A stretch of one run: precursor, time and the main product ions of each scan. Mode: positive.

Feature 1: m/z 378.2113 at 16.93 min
strong (>30%): 97.123 99.109 113.104 115.071 157.051 360.250 361.265
medium (5-30%): 109.115 123.095 141.154 248.209 318.182 320.353 343.346

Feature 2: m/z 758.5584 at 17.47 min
strong (>30%): 184.057
medium (5-30%): 185.017 186.031
weak (<5%): 699.494 758.558

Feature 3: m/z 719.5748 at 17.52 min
strong (>30%): 184.046
medium (5-30%): 185.028 595.528 596.535 701.595 702.621
weak (<5%): 719.576

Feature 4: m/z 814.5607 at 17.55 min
strong (>30%): 629.592
medium (5-30%): 627.653 628.676
weak (<5%): 715.597

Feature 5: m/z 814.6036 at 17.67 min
strong (>30%): 629.606 756.581
medium (5-30%): 627.583 628.612 673.558

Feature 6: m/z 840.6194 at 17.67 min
strong (>30%): 655.667 781.627 782.692
medium (5-30%): 500.426 502.417 584.468 653.768 654.732 657.575 780.511 822.919 823.770
weak (<5%): 184.131 763.597

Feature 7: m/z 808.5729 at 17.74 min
strong (>30%): 184.064 748.580
medium (5-30%): 185.043 747.604 749.549
weak (<5%): 186.113 624.648

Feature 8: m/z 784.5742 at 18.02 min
strong (>30%): 184.052
medium (5-30%): 185.045 724.548 725.554
weak (<5%): 186.057

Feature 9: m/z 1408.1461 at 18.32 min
strong (>30%): 703.770 704.670 886.796 887.781
medium (5-30%): 705.607 888.738
weak (<5%): 685.672 686.691 717.695 718.710

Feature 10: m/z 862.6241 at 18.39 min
strong (>30%): 184.073 264.268
medium (5-30%): 104.107 502.500 520.507
weak (<5%): 282.277 283.018 283.122 348.058 381.387 516.363 586.393 654.272 666.076

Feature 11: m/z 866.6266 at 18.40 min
strong (>30%): 808.759
medium (5-30%): 681.644 735.808 806.725 807.645 828.713 829.751 848.636
weak (<5%): 522.714 542.886 734.777 775.766 834.836 849.657

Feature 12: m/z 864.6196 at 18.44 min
strong (>30%): 733.692 806.546
medium (5-30%): 522.589 732.636 807.146 846.651
weak (<5%): 521.672 526.440 679.700 847.467

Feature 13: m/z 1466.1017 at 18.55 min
strong (>30%): 732.658 733.632 734.600
medium (5-30%): 746.662 747.609 748.588 916.649
weak (<5%): 915.700 917.705 1407.079

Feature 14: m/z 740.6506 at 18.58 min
strong (>30%): 184.039
medium (5-30%): 185.053 186.043 599.557 681.458 722.682
weak (<5%): 710.509 711.137

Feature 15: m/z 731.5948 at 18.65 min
strong (>30%): 184.073
medium (5-30%): 185.077 186.078

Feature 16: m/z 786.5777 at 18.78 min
strong (>30%): 184.073 185.077 186.078
medium (5-30%): 187.081 645.485
weak (<5%): 125.000 164.008

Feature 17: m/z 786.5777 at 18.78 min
strong (>30%): 184.045 185.055 186.078 743.539
medium (5-30%): 187.125 645.542
weak (<5%): 663.643

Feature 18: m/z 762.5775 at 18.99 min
strong (>30%): 184.073 185.077 186.077
medium (5-30%): 187.081
weak (<5%): 125.000

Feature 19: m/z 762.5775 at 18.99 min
strong (>30%): 184.060 185.050 186.067
medium (5-30%): 187.058
weak (<5%): 498.442

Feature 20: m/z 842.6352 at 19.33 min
strong (>30%): 146.982 184.073 659.500
medium (5-30%): 637.519 783.491
weak (<5%): 455.253 513.240

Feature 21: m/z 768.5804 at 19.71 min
strong (>30%): 184.059
medium (5-30%): 185.029 527.359
weak (<5%): 186.059 526.370 709.527

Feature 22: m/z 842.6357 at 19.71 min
strong (>30%): 783.634 784.673
medium (5-30%): 184.146 657.640 782.641
weak (<5%): 550.447 659.614 701.779 807.027

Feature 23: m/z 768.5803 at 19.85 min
strong (>30%): 184.094
medium (5-30%): 185.047 186.058 527.345 585.523 587.633 709.536
weak (<5%): 264.293 526.371 528.353 627.715

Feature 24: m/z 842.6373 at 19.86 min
strong (>30%): 657.642 783.603 784.620
medium (5-30%): 183.988 458.330 701.537 782.498 824.590 825.632
weak (<5%): 656.858 659.621 755.605 799.501 807.566

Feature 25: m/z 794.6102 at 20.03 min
strong (>30%): 184.076 735.549
medium (5-30%): 611.572

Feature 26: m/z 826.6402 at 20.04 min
strong (>30%): 767.627 768.657
medium (5-30%): 184.093 207.858 462.514 464.395 641.643 643.623 685.620 766.554 794.660 796.596 808.897 809.764

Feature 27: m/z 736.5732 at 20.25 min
strong (>30%): 184.073
medium (5-30%): 185.077 186.077
weak (<5%): 125.000

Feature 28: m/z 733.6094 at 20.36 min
strong (>30%): 184.073
medium (5-30%): 185.077 186.077
weak (<5%): 124.999

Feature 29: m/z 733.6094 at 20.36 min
strong (>30%): 184.084
medium (5-30%): 185.075 186.110 715.694

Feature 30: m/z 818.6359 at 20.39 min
strong (>30%): 759.545 760.719
medium (5-30%): 184.074 677.359 689.828
weak (<5%): 479.462 504.505 506.596 581.487 653.935 675.768 690.785 801.730

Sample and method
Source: Homo sapiens
Acquired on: LTQ Velos ETD
Clinical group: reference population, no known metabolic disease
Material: blood plasma
Method: LC-MS/MS lipidomics positive mode
Dataset: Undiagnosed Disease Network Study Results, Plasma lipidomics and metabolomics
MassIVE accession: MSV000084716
